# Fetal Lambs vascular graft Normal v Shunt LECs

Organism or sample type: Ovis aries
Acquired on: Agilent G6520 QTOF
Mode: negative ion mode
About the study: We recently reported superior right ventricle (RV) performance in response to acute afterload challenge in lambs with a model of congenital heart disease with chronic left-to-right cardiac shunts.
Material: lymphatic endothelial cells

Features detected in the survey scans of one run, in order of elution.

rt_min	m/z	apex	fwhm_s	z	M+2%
28.21	350.852	1.1e3	8	-	-
28.21	402.979	9.7e2	21	-	-
28.21	234.921	9.6e2	27	-	-
28.23	445.184	1.2e3	12	-	-
28.24	165.019	1.4e3	12	-	-
28.24	338.900	8.7e2	7	-	-
28.26	171.102	1.0e3	41	-	-
28.26	958.978	8.5e2	14	-	-
28.28	605.993	1.7e3	8	-	-
28.28	406.863	9.1e2	17	-	-
28.28	277.200	8.9e2	12	-	-
28.29	342.960	9.7e2	23	-	-
28.29	402.975	9.4e2	25	-	-
28.29	404.986	9.1e2	11	-	-
28.29	429.244	8.6e2	59	-	-
28.31	269.245	9.3e2	19	-	-
28.33	473.843	1.2e3	6	-	-
28.33	439.117	1.2e3	14	-	-
28.33	201.113	1.1e3	52	-	-
28.33	247.056	9.2e2	6	-	-
28.33	432.899	8.6e2	20	-	-
28.34	278.943	1.4e3	52	-	-
28.34	291.199	1.2e3	36	-	-
28.34	439.112	1.1e3	27	-	-
28.34	280.982	1.0e3	13	-	-
28.34	486.947	9.0e2	8	-	-
28.36	253.023	9.9e2	15	-	-
28.36	552.818	9.7e2	20	-	-
28.36	323.012	9.4e2	17	-	-
28.38	354.854	9.4e2	16	-	-
28.39	210.927	1.0e3	10	-	-
28.39	338.899	1.0e3	12	-	-
28.41	208.071	1.3e3	18	-	-
28.41	209.004	8.4e2	24	-	-
28.43	310.903	1.4e3	15	-	-
28.43	222.028	1.2e3	50	-	-
28.43	129.091	1.1e3	86	-	-
28.43	380.968	1.1e3	18	-	-
28.43	443.256	9.5e2	41	-	-
28.44	475.842	1.8e3	45	-	-
28.44	293.186	1.3e3	9	-	-
28.44	984.995	1.1e3	73	-	-
28.44	285.044	9.7e2	8	-	-
28.46	440.857	1.2e3	15	-	-
28.48	186.969	1.2e3	9	-	-
28.48	277.204	9.3e2	8	-	-
28.49	223.024	1.4e3	13	-	-
28.49	243.967	1.3e3	59	-	-
28.49	276.943	1.2e3	13	-	-
28.51	173.957	1.7e3	14	-	-
28.51	468.887	9.5e2	19	-	-
28.51	432.906	8.6e2	5	-	-
28.51	203.007	8.6e2	9	-	-
28.53	866.005	1.4e3	78	1	-
28.53	267.144	8.7e2	39	-	-
28.54	253.027	9.9e2	22	-	-
28.54	473.264	9.0e2	12	-	-
28.54	361.011	8.4e2	19	-	-
28.56	969.011	1.3e3	12	-	-
28.56	1032.985	8.2e2	32	-	-
28.58	484.942	8.7e2	12	-	-
28.58	274.882	8.7e2	35	-	-
28.59	370.875	1.1e3	12	-	-
28.59	267.150	8.6e2	11	-	-
28.64	285.098	1.3e3	19	-	-
28.64	196.885	1.1e3	12	-	-
28.64	969.001	1.1e3	37	-	-
28.64	433.297	8.7e2	8	-	-
28.64	138.020	8.5e2	94	-	-
28.66	440.858	1.1e3	9	-	-
28.66	249.152	1.1e3	10	-	-
28.66	218.922	1.0e3	9	-	-
28.66	404.980	9.0e2	28	-	-
28.66	458.826	8.7e2	7	-	-
28.66	402.979	8.5e2	15	-	-
28.68	233.040	1.1e3	12	-	-
28.68	220.922	8.5e2	12	-	-
28.69	216.924	1.7e3	93	-	-
28.69	250.021	9.0e2	19	-	-
28.71	398.862	1.6e3	32	-	-
28.71	370.869	1.5e3	9	-	-
28.73	414.859	1.6e3	13	-	-
28.73	691.974	1.2e3	282	-	-
28.73	807.990	1.0e3	23	-	-
28.73	552.818	8.5e2	34	-	-
28.74	241.215	9.1e2	17	-	-
28.76	337.897	1.4e3	25	-	-
28.76	319.231	1.3e3	77	-	-
28.78	286.911	1.5e3	6	-	-
28.78	172.830	8.4e2	30	-	-
28.79	997.013	1.6e3	64	-	-
28.79	291.197	1.5e3	32	-	-
28.79	201.111	1.2e3	35	-	-
28.79	323.008	9.8e2	27	-	-
28.79	182.963	9.4e2	15	-	-
28.81	210.928	9.4e2	34	-	-
28.83	356.992	8.7e2	25	-	-
28.84	218.925	1.2e3	47	-	-
28.84	181.006	9.0e2	22	-	-
28.86	196.881	1.4e3	21	-	-
28.86	1161.972	1.1e3	89	-	-
28.86	256.898	1.0e3	43	-	-
28.88	408.861	1.4e3	47	-	-
28.88	137.035	1.2e3	9	-	-
28.88	186.972	1.1e3	12	-	-
28.88	544.964	9.7e2	62	-	-
28.89	410.856	1.8e3	52	-	-
28.89	286.914	1.8e3	9	-	-
28.89	192.883	1.6e3	45	-	-
28.89	440.860	1.3e3	23	-	-
28.89	434.885	1.2e3	11	-	-
28.89	241.217	9.2e2	15	-	-
28.91	436.862	1.6e3	24	-	-
28.91	882.996	1.1e3	97	-	-
28.91	312.171	1.0e3	30	-	-
28.91	994.030	9.9e2	87	-	-
28.91	354.851	9.6e2	17	-	-
28.93	706.997	1.7e3	15	-	-
28.93	233.045	1.5e3	30	-	-
28.93	254.900	1.5e3	49	-	-
28.93	807.987	1.4e3	16	-	-
28.93	291.201	1.2e3	12	-	-
28.93	247.052	1.1e3	17	-	-
28.93	305.224	1.1e3	7	-	-
28.93	165.015	1.1e3	8	-	-
28.93	170.832	1.1e3	40	-	-
28.93	484.938	1.0e3	25	-	-
28.93	288.907	8.8e2	4	-	-
28.93	462.905	8.8e2	10	-	-
28.93	855.980	8.3e2	68	-	-
28.94	438.856	1.6e3	66	-	-
28.94	1033.987	1.6e3	78	-	-
28.94	121.038	1.5e3	6	-	-
28.94	208.069	1.4e3	27	-	-
28.94	396.219	1.1e3	27	-	-
28.94	434.875	1.0e3	9	-	-
28.94	432.901	1.0e3	23	-	-
28.94	444.949	1.0e3	8	-	-
28.94	209.007	8.8e2	16	-	-
28.94	187.005	8.7e2	13	-	-
28.96	706.992	1.6e3	37	-	-
28.96	276.946	1.6e3	37	-	-
28.96	115.076	1.5e3	87	-	-
28.96	254.903	1.3e3	8	-	-
28.96	201.115	1.3e3	18	-	-
28.96	958.970	1.2e3	72	-	-
28.96	277.206	9.4e2	19	-	-
28.96	365.016	9.3e2	23	-	-
28.96	486.939	9.3e2	45	-	-
28.98	304.987	1.7e3	89	-	-
28.98	223.022	1.3e3	35	-	-
28.98	253.027	1.1e3	16	-	-
28.98	182.965	9.8e2	12	-	-
28.98	288.910	9.5e2	10	-	-
28.99	305.217	1.5e3	56	-	-
28.99	342.960	1.1e3	35	-	-
28.99	1008.025	9.1e2	67	-	-
28.99	137.037	8.6e2	7	-	-
29.01	339.199	1.2e3	89	-	-
29.01	335.901	1.1e3	12	-	-
29.01	280.983	1.0e3	8	-	-
29.01	439.117	9.5e2	10	-	-
29.01	433.295	8.2e2	19	-	-
29.04	293.182	1.5e3	21	-	-
29.04	208.935	1.3e3	22	-	-
29.04	310.900	1.2e3	11	-	-
29.04	161.005	9.9e2	12	-	-
29.04	1016.987	9.5e2	67	-	-
29.04	323.004	8.8e2	6	-	-
29.06	408.859	1.5e3	7	-	-
29.06	473.848	1.2e3	8	-	-
29.06	494.935	9.2e2	19	-	-
29.06	468.880	8.8e2	7	-	-
29.08	141.016	1.8e3	112	-	-
29.08	177.038	1.5e3	15	-	-
29.08	473.853	1.1e3	8	-	-
29.08	135.970	1.1e3	41	-	-
29.09	161.001	1.1e3	9	-	-
29.09	402.981	8.8e2	8	-	-
29.11	280.236	1.4e3	77	-	-
29.11	252.902	1.2e3	65	-	-
29.11	398.951	8.3e2	7	-	-
29.13	978.977	1.8e3	87	-	-
29.13	1176.233	1.5e3	158	-	-
29.13	406.866	1.5e3	54	-	-
29.13	220.924	1.2e3	19	-	-
29.13	470.881	9.1e2	5	-	-
29.19	227.236	1.6e3	5	-	-
29.19	173.984	1.3e3	5	-	-
29.19	414.931	1.1e3	7	-	-
29.19	293.221	8.8e2	5	-	-
29.21	272.920	1.1e3	5	-	-
29.21	135.991	1.1e3	6	-	-
29.23	286.949	1.7e3	6	-	-
29.23	121.049	1.1e3	6	-	-
29.24	395.925	1.3e3	5	-	-
29.24	156.973	9.0e2	8	-	-
29.29	476.842	1.4e3	33	-	-
29.29	473.849	9.3e2	15	-	-
29.29	210.929	9.3e2	13	-	-
